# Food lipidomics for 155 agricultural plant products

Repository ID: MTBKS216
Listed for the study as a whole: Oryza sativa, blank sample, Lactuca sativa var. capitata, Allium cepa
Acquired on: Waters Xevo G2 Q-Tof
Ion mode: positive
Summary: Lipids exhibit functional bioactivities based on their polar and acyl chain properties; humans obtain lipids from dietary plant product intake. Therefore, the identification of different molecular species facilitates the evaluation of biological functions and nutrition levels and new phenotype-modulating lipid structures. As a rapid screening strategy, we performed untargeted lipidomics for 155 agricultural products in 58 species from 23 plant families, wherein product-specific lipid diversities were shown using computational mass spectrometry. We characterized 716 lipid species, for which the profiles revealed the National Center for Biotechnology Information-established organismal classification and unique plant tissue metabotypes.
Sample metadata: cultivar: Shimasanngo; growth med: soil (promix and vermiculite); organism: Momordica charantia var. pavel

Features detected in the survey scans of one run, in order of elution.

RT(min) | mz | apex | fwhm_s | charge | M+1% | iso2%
9.67 | 930.8585 | 1.4e3 | 2 | - | - | -
9.67 | 908.5206 | 5.1e2 | 7 | - | - | -
9.67 | 1008.8950 | 4.1e2 | 4 | - | - | -
9.68 | 1022.8909 | 1.1e3 | 2 | - | - | -
9.68 | 894.5303 | 5.9e2 | 6 | - | - | -
9.68 | 409.3898 | 4.6e2 | 3 | - | - | -
9.68 | 125.1104 | 4.6e2 | 5 | - | - | -
9.68 | 957.8960 | 4.2e2 | 2 | - | - | -
9.68 | 766.7522 | 7.5e2 | 3 | - | - | -
9.68 | 894.5568 | 6.8e2 | 2 | - | - | -
9.68 | 689.4890 | 6.5e2 | 2 | - | - | -
9.68 | 409.3788 | 6.4e2 | 3 | - | - | -
9.68 | 537.4518 | 4.6e2 | 2 | - | - | -
9.69 | 957.8548 | 9.2e2 | 5 | - | - | -
9.69 | 766.7254 | 8.5e2 | 2 | - | - | -
9.69 | 690.5010 | 7.4e2 | 3 | 1 | 49 | -
9.69 | 142.1246 | 5.8e2 | 1 | - | - | -
9.69 | 450.3559 | 3.3e2 | 10 | - | - | -
9.69 | 1006.8964 | 4.8e2 | 3 | - | - | -
9.69 | 450.3636 | 3.8e2 | 8 | - | - | -
9.69 | 1137.9806 | 3.5e2 | 1 | - | - | -
9.70 | 957.8712 | 1.1e3 | 5 | - | - | -
9.70 | 688.4865 | 1.0e3 | 10 | - | - | -
9.70 | 893.5444 | 7.3e2 | 8 | - | - | -
9.70 | 536.4399 | 9.3e2 | 3 | - | - | -
9.70 | 710.4696 | 5.6e2 | 8 | - | - | -
9.71 | 139.1264 | 3.4e2 | 7 | - | - | -
9.72 | 756.5451 | 7.3e2 | 4 | - | - | -
9.72 | 155.1229 | 6.2e2 | 3 | - | - | -
9.72 | 142.1201 | 3.9e2 | 4 | - | - | -
9.74 | 1034.8960 | 1.0e3 | 8 | - | - | -
9.74 | 114.0900 | 7.1e2 | 5 | - | - | -
9.74 | 1076.9291 | 5.5e2 | 5 | - | - | -
9.74 | 301.2198 | 3.8e2 | 5 | - | - | -
9.74 | 199.1691 | 3.4e2 | 5 | - | - | -
9.75 | 1049.8960 | 1.4e3 | 9 | 1 | 52 | -
9.75 | 1109.7236 | 5.7e2 | 4 | - | - | -
9.75 | 156.1380 | 3.8e2 | 5 | - | - | -
9.75 | 573.4983 | 3.7e2 | 2 | - | - | -
9.76 | 1026.8206 | 9.6e2 | 6 | - | - | -
9.76 | 183.1479 | 5.8e2 | 5 | - | - | -
9.76 | 1042.8066 | 5.4e2 | 4 | - | - | -
9.76 | 1004.8527 | 4.6e2 | 5 | 1 | 51 | -
9.77 | 1090.9285 | 6.9e2 | 8 | - | - | -
9.77 | 1150.9998 | 5.7e2 | 3 | - | - | -
9.77 | 1047.8715 | 4.0e2 | 4 | - | - | -
9.77 | 392.2902 | 3.9e2 | 5 | - | - | -
9.77 | 934.8756 | 3.6e2 | 6 | - | - | -
9.77 | 137.1064 | 3.4e2 | 8 | - | - | -
9.77 | 713.5044 | 3.3e2 | 4 | - | - | -
9.78 | 1064.9182 | 1.7e3 | 6 | - | - | -
9.78 | 1136.9537 | 1.2e3 | 6 | 1 | 61 | -
9.78 | 128.1086 | 9.4e2 | 30 | - | - | -
9.78 | 1100.9226 | 4.1e2 | 5 | 1 | 81 | -
9.78 | 1027.8409 | 3.7e2 | 7 | - | - | -
9.79 | 1111.7296 | 1.6e3 | 5 | - | - | -
9.79 | 391.2927 | 9.9e2 | 3 | - | - | -
9.79 | 1047.9020 | 7.7e2 | 4 | - | - | -
9.79 | 881.8272 | 4.9e2 | 7 | - | - | -
9.79 | 151.1230 | 4.8e2 | 6 | - | - | -
9.80 | 1110.7438 | 1.4e3 | 8 | - | - | -
9.80 | 188.9576 | 8.7e2 | 6 | - | - | -
9.80 | 748.6200 | 7.1e2 | 4 | - | - | -
9.81 | 1109.7513 | 8.2e2 | 5 | - | - | -
9.81 | 1091.9107 | 6.1e2 | 3 | - | - | -
9.81 | 183.1522 | 5.6e2 | 10 | - | - | -
9.81 | 279.1607 | 4.6e2 | 5 | - | - | -
9.81 | 906.8476 | 9.4e2 | 6 | 1 | 43 | -
9.81 | 1046.9057 | 5.1e2 | 4 | - | - | -
9.81 | 1136.9812 | 3.5e2 | 5 | - | - | -
9.82 | 906.8622 | 8.7e2 | 5 | 1 | 47 | -
9.82 | 982.8955 | 8.0e2 | 5 | - | - | -
9.82 | 983.8765 | 7.5e2 | 5 | - | - | -
9.82 | 1035.8749 | 3.3e2 | 6 | - | - | -
9.84 | 712.4963 | 6.4e2 | 14 | - | - | -
9.85 | 147.9275 | 1.1e3 | 4 | - | - | -
9.86 | 427.3789 | 7.3e2 | 6 | - | - | -
9.86 | 693.4411 | 4.4e2 | 7 | - | - | -
9.86 | 301.2203 | 3.4e2 | 5 | - | - | -
9.87 | 391.2780 | 1.7e3 | 7 | - | - | -
9.87 | 714.5027 | 6.8e2 | 1 | 1 | 24 | -
9.87 | 688.4950 | 7.3e2 | 11 | - | - | -
9.87 | 982.8779 | 5.2e2 | 2 | - | - | -
9.87 | 158.1527 | 4.3e2 | 3 | - | - | -
9.87 | 450.3565 | 4.1e2 | 4 | - | - | -
9.87 | 207.1545 | 3.6e2 | 3 | - | - | -
9.87 | 198.1640 | 3.3e2 | 3 | - | - | -
9.87 | 128.1093 | 8.4e2 | 3 | - | - | -
9.87 | 713.4945 | 5.8e2 | 2 | - | - | -
9.87 | 909.8483 | 4.7e2 | 3 | - | - | -
9.87 | 392.2915 | 4.1e2 | 6 | - | - | -
9.87 | 199.1681 | 3.6e2 | 1 | - | - | -
9.88 | 716.5092 | 4.7e2 | 2 | - | - | -
9.88 | 757.5559 | 3.8e2 | 5 | - | - | -
9.88 | 155.1213 | 3.8e2 | 2 | - | - | -
9.88 | 933.8493 | 6.3e2 | 3 | - | - | -
9.89 | 690.5070 | 1.1e3 | 16 | - | - | -
9.89 | 111.0904 | 8.8e2 | 4 | - | - | -
9.89 | 171.1549 | 4.5e2 | 2 | - | - | -
9.89 | 279.1518 | 5.5e2 | 1 | - | - | -
